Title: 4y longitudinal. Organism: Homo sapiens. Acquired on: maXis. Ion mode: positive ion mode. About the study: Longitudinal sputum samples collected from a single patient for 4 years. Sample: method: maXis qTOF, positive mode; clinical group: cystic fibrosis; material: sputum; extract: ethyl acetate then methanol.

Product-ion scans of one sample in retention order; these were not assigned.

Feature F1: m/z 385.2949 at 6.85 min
strong (>30%): 385.2970
medium (5-30%): 163.0137 206.0419 212.9232 291.9005 295.1841 313.2147 318.8720 324.3326 354.8909

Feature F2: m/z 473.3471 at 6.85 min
strong (>30%): 473.3495
medium (5-30%): 197.0855 278.9529 307.2067 369.9811 375.1555 381.8578 382.9825 459.8236 464.3370

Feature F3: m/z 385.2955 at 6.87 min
strong (>30%): 385.2932
medium (5-30%): 167.0480 264.8591 268.3016 294.3162 297.9259 299.9009 317.2145 321.8464 341.2400

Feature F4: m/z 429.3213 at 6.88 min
strong (>30%): 163.0135 174.1501 226.9529 240.1146 261.8651 321.2133 343.1975 350.8607 409.1114 429.3220

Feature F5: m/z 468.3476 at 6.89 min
strong (>30%): 294.3166 295.3209
medium (5-30%): 146.9830 156.0162 200.9967 323.8203 344.8345 353.0412 385.1980 388.3605

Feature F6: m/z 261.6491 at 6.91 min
strong (>30%): 110.1091 174.9513 200.9278 200.9516 203.9333 205.1088 218.9388 236.9548 237.9480 254.9600

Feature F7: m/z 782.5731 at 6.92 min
strong (>30%): 184.0750 723.4908 782.5770
medium (5-30%): 383.1890 389.3152 600.5034 683.2178 723.5334 724.5023 732.6684

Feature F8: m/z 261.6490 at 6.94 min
strong (>30%): 105.9863 176.9577 200.9297 201.9288 202.9228 218.9342 236.9524 238.9196 243.9539 254.9676

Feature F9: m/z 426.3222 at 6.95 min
strong (>30%): 123.1128 294.2036 307.2075 321.2119 339.2218 357.2365 381.2902 417.2953 417.8179 426.3188

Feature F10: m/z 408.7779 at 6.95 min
strong (>30%): 99.9884 184.0768 295.1938 313.2094 323.2347 331.2173 335.6517 336.8999 370.8832 394.2184

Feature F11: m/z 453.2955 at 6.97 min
strong (>30%): 295.1978 388.9019 453.2930
medium (5-30%): 332.3891 336.8889 360.8837 396.2679 399.8734 400.2038 406.2944

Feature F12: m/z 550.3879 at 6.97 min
strong (>30%): 104.1069 184.0742
medium (5-30%): 151.1306 185.0779 258.1048 367.3330 388.9098 395.4879 424.4813 550.3843

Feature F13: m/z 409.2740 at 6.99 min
strong (>30%): 184.0761 185.0677 265.2709 308.0131 313.2040 331.2184 370.8883 380.2649 388.9010 409.2713

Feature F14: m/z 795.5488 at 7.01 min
strong (>30%): 184.0760 795.5482
medium (5-30%): 102.9352 182.0612 336.1624 459.2605 659.6973 735.5857 737.5463 793.4822

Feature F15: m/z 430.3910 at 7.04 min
strong (>30%): 111.1159 276.8940 311.2964 312.2986 337.2032 339.2125 352.8678 357.2418 375.8960 428.3813

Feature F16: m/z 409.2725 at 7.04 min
strong (>30%): 137.0587 184.0763 274.8431 280.2208 295.1989 319.2169 325.1396 331.2173 337.8906 368.2223

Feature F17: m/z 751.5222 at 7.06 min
strong (>30%): 184.0753 751.5146
medium (5-30%): 102.0627 107.9644 233.1895 361.2742 364.2650 421.2033 607.5577 709.5231

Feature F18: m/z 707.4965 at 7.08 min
strong (>30%): 184.0759 707.4899
medium (5-30%): 185.0798 423.1375 486.7954 496.8051 542.7527 640.3454 650.7466 705.5931

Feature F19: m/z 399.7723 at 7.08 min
strong (>30%): 184.0727 313.2033 322.2172 331.2127 339.2237
medium (5-30%): 202.0392 295.1929 340.2212 353.2431 358.2468

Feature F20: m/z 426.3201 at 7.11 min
strong (>30%): 220.9369 244.1498 338.8827 342.2285 355.2063 369.3024 373.3690 417.3251 418.3123 426.3218

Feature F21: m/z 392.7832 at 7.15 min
strong (>30%): 149.0240 150.0330 279.2023 282.1721 291.8937 295.8958 312.9171 330.9200 331.2218 342.7405

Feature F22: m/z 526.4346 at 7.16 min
strong (>30%): 133.0845 135.1062 140.1444 177.1154 236.1039 239.1472 321.2148 324.9063 339.2917 364.1093

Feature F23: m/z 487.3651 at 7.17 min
strong (>30%): 487.3650
weak (<5%): 168.9595 211.1496 237.0253 305.1503 318.1155 320.9117 365.4130 374.8202 396.8475

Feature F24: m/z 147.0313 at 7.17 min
strong (>30%): 103.9554 106.9020 108.9614 116.9341 120.0799 121.9693 124.9635 134.0993 135.1059
medium (5-30%): 107.0070

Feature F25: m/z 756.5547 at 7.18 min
strong (>30%): 184.0744
medium (5-30%): 573.4973 652.6875 672.3372 681.6736 697.4769 756.5595
weak (<5%): 239.2396 279.9044 339.3005

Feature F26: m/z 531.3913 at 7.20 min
strong (>30%): 531.3879
medium (5-30%): 104.1056 199.0125 262.9290 267.9124 344.1346 376.8708 433.7656 489.2487 529.2783

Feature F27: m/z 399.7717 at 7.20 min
strong (>30%): 168.0553 184.0742 313.2145 314.2136 321.2144 331.2177 339.2205 340.2303 349.2298 357.2360

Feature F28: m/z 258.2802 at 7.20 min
strong (>30%): 98.9760 156.9074 165.9207 198.9126 200.9266 216.9291 218.9358 221.8905 234.9425 252.9512

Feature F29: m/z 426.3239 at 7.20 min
strong (>30%): 288.9193 301.7096 322.2107 331.2221 361.1948 365.0061 404.3591 417.8145 418.3332 426.3276

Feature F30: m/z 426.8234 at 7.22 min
strong (>30%): 295.1991 332.8936 339.2209 355.9865 380.2339 389.2003 397.1400 417.3138 417.8288 425.3141

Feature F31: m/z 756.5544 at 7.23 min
strong (>30%): 184.0748
medium (5-30%): 146.9817 215.9892 339.2822 366.1476 405.2040 496.3497 573.4903 697.4855 756.5557

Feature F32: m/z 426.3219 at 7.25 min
strong (>30%): 240.0283 264.2722 319.8893 320.0922 344.3747 359.2420 362.8534 367.8672 386.7855 426.3262

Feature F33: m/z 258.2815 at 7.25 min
strong (>30%): 136.9352 142.9859 147.9473 176.9285 182.9046 191.9037 199.9288 232.8583 236.9448 237.8932

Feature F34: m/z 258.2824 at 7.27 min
strong (>30%): 124.1417 136.9352 146.9540 154.9516 156.9473 191.9451 198.9170 200.9303 234.9438 236.9495

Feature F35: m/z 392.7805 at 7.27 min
strong (>30%): 176.8994 288.9464 313.2094 321.2087 322.2000 331.2129 339.2190 345.2357 372.2700 381.7839

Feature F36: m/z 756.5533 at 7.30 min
strong (>30%): 184.0752
medium (5-30%): 146.9831 393.2864 554.0358 559.7609 573.4913 697.4786 698.4946 753.5496 756.5537

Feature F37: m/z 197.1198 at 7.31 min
strong (>30%): 156.9655 158.9684 174.9745
medium (5-30%): 134.9189 135.0414 138.9531 175.9698 176.9792 192.9849 194.9061

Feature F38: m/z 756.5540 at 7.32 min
strong (>30%): 184.0746
medium (5-30%): 146.9837 174.1205 265.2576 492.2820 573.4836 665.7517 697.4804 698.4632 756.5504

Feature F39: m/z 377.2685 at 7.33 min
strong (>30%): 158.8755 158.9985 224.9008 276.8920 294.9036 296.9066 312.9121 314.3217 330.3892 330.9242

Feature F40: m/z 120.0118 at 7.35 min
strong (>30%): 106.0668 107.0708
weak (<5%): 57.1464

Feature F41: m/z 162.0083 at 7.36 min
strong (>30%): 100.9499 101.9502 118.0602 120.0842 121.0874 122.0991 127.9378 134.0967 135.1077 146.0858

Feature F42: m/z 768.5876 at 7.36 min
strong (>30%): 184.0750 765.5441 766.5460
medium (5-30%): 600.8605 614.7507 628.5380 672.6210 709.5214 742.5598 768.5910

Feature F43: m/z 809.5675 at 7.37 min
strong (>30%): 184.0743
medium (5-30%): 336.0639 337.2811 341.3014 356.2832 474.3787 625.5566 627.5320 669.6306 750.5115

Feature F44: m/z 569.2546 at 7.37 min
strong (>30%): 200.9234 289.9554 298.9264 305.2460 319.2453 358.6537 365.2495 454.8568 482.3531 501.8126

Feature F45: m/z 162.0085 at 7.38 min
strong (>30%): 97.9570 134.0939 135.1063 140.0290 142.9824 146.0876 159.9737
medium (5-30%): 98.9641 104.0487 149.1310

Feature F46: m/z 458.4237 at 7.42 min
strong (>30%): 104.1096 114.0957 152.9514 156.1405 174.1508 241.9789 256.9066 265.2771 308.8624 315.8407

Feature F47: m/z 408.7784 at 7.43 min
strong (>30%): 184.0753 264.2708 292.9005 313.2079 321.2135 331.2267 364.2536
medium (5-30%): 222.1900 295.1969 370.9051

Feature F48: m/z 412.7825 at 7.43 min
strong (>30%): 232.9312 306.2343 321.2137 322.2464 339.2252 352.0509 353.8830 357.2348 372.8761 392.7932

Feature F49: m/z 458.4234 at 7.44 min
strong (>30%): 174.1499 184.0781 226.9499 325.3118 339.2272 340.2176 342.2617 400.0829 417.0936 431.2697

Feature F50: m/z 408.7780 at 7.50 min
strong (>30%): 184.0731 264.2629 295.1943 313.2102 331.2220 332.2476 341.2389 350.2347 365.2571 370.8929

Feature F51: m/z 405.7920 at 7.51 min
strong (>30%): 184.0737 264.2769 295.1989 313.2126 330.2590 331.2165 337.2086 339.2162 355.2616 364.2589

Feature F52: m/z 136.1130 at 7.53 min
strong (>30%): 121.0886 136.1150
medium (5-30%): 92.0508 97.9570 116.0577 116.9272 120.0807 122.0881 132.0859 134.0983

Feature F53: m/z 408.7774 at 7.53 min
strong (>30%): 166.0643 184.0753 264.2709 279.9211 286.1655 292.8908 296.2039 313.2085 331.2173 353.2668

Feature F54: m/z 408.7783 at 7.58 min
strong (>30%): 124.9969 162.9527 184.0735 264.2705 265.2771 313.2087 331.2142 339.2204 342.6705
medium (5-30%): 332.2115

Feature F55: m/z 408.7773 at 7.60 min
strong (>30%): 184.0733 195.1151 264.2698 295.1985 313.2037 331.2174 370.8830
medium (5-30%): 296.1971 332.2125 339.2188

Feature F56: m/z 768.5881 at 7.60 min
strong (>30%): 184.0740
medium (5-30%): 104.1086 107.9644 164.0110 378.3422 627.5316 707.5055 709.5122 710.5294 768.5995

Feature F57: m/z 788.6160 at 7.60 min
strong (>30%): 184.0749
medium (5-30%): 125.0020 156.0933 185.0778 605.5527 606.5582 786.6077 788.6236
weak (<5%): 102.0647 768.6097

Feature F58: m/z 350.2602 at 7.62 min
strong (>30%): 112.0281 131.0025 223.0502 231.1433 232.1474 295.1962 296.1977 313.2066 331.2177
medium (5-30%): 203.1241

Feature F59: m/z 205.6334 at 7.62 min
strong (>30%): 112.9921 131.0015
medium (5-30%): 95.0886 96.0849 98.9750 100.9914 109.1034 115.0238 143.9991 149.0138

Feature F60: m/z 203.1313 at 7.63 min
strong (>30%): 112.9901 131.0028
medium (5-30%): 91.0530 95.0879 98.9762 109.1027 149.0146 149.1237 167.0225 195.9723
